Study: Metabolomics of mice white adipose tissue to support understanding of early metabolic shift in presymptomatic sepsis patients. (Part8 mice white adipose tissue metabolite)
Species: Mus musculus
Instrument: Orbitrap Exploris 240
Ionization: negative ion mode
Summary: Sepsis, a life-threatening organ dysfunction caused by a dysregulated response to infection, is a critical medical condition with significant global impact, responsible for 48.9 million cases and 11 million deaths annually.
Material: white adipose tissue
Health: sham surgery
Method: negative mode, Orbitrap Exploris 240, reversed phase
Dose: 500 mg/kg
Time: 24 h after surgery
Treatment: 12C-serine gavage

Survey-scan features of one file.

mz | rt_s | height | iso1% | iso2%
455.972 | 277 | 2.9e4 | - | -
136.863 | 277 | 1.4e5 | - | -
237.931 | 280 | 2.8e4 | - | -
216.869 | 281 | 3.7e4 | - | -
227.901 | 281 | 2.7e4 | - | -
85.947 | 282 | 4.4e4 | - | -
119.908 | 282 | 4.3e4 | - | -
177.845 | 282 | 3.1e4 | - | -
267.887 | 282 | 2.9e4 | - | -
238.858 | 284 | 6.2e4 | - | -
178.880 | 284 | 4.4e4 | - | -
210.950 | 284 | 4.2e4 | - | -
230.874 | 284 | 2.8e4 | - | -
231.871 | 285 | 1.1e5 | - | -
277.877 | 285 | 2.8e4 | - | -
265.851 | 285 | 6.5e4 | - | -
159.869 | 287 | 5.7e4 | - | -
223.840 | 287 | 3.6e4 | - | -
346.056 | 287 | 2.8e4 | - | -
137.036 | 287 | 3.3e4 | - | -
337.044 | 289 | 1.2e5 | - | -
255.822 | 289 | 9.4e4 | - | -
199.805 | 289 | 5.5e4 | - | -
257.819 | 289 | 8.6e4 | - | -
235.943 | 291 | 3.1e4 | - | -
133.907 | 292 | 9.1e4 | - | -
173.876 | 292 | 2.9e4 | - | -
305.860 | 294 | 2.8e4 | - | -
283.856 | 296 | 8.4e4 | - | -
289.934 | 296 | 3.7e4 | - | -
244.884 | 296 | 2.9e4 | - | -
148.939 | 296 | 2.7e4 | - | -
144.923 | 297 | 1.2e5 | - | -
148.879 | 297 | 1.1e5 | - | -
201.889 | 297 | 1.0e5 | - | -
173.926 | 297 | 1.0e5 | - | -
197.808 | 297 | 1.0e5 | - | -
133.907 | 297 | 9.9e4 | - | -
195.811 | 297 | 9.7e4 | - | -
228.846 | 297 | 9.2e4 | - | -
165.844 | 297 | 8.1e4 | - | -
119.908 | 297 | 6.7e4 | - | -
230.843 | 297 | 6.1e4 | - | -
85.947 | 297 | 5.5e4 | - | -
203.886 | 297 | 5.3e4 | - | -
157.899 | 297 | 5.2e4 | - | -
285.853 | 297 | 5.0e4 | - | -
157.863 | 297 | 4.9e4 | - | -
229.902 | 297 | 4.5e4 | - | -
203.844 | 297 | 3.9e4 | - | -
101.934 | 297 | 3.8e4 | - | -
163.897 | 297 | 3.6e4 | - | -
179.842 | 297 | 3.4e4 | - | -
115.921 | 297 | 3.2e4 | - | -
184.856 | 297 | 3.0e4 | - | -
159.897 | 297 | 2.8e4 | - | -
130.936 | 297 | 2.7e4 | - | -
232.859 | 297 | 3.3e4 | - | -
216.871 | 297 | 3.3e4 | - | -
476.093 | 300 | 3.5e4 | - | -
133.907 | 300 | 8.4e4 | - | -
191.932 | 301 | 2.8e4 | - | -
427.915 | 303 | 7.8e4 | - | -
414.945 | 303 | 5.2e4 | - | -
469.955 | 303 | 3.5e4 | - | -
303.050 | 304 | 1.1e5 | - | -
256.955 | 304 | 1.0e5 | - | -
429.912 | 304 | 7.4e4 | - | -
512.928 | 304 | 6.9e4 | - | -
335.061 | 304 | 5.5e4 | - | -
395.932 | 304 | 5.1e4 | - | -
383.043 | 304 | 4.8e4 | - | -
434.986 | 304 | 3.7e4 | - | -
360.071 | 304 | 8.0e4 | - | -
247.962 | 305 | 3.9e4 | - | -
237.933 | 306 | 5.4e4 | - | -
259.816 | 306 | 3.8e4 | - | -
227.905 | 306 | 5.0e4 | - | -
230.843 | 307 | 5.8e4 | - | -
179.842 | 307 | 3.5e4 | - | -
185.884 | 309 | 4.3e4 | - | -
247.885 | 310 | 3.6e4 | - | -
275.880 | 311 | 6.8e4 | - | -
657.717 | 311 | 3.5e4 | - | -
324.835 | 311 | 3.2e4 | - | -
123.878 | 312 | 1.0e5 | - | -
138.860 | 313 | 3.2e4 | - | -
297.827 | 314 | 6.5e4 | - | -
404.846 | 314 | 4.4e4 | - | -
285.909 | 314 | 4.3e4 | - | -
187.873 | 315 | 1.3e5 | - | -
133.907 | 315 | 9.6e4 | - | -
165.844 | 315 | 7.3e4 | - | -
159.897 | 315 | 3.8e4 | - | -
171.879 | 316 | 3.9e4 | - | -
340.836 | 317 | 3.2e4 | - | -
654.720 | 317 | 3.0e4 | - | -
494.790 | 318 | 9.9e4 | 28 | -
453.786 | 318 | 8.8e4 | - | -
484.790 | 318 | 5.3e4 | - | -
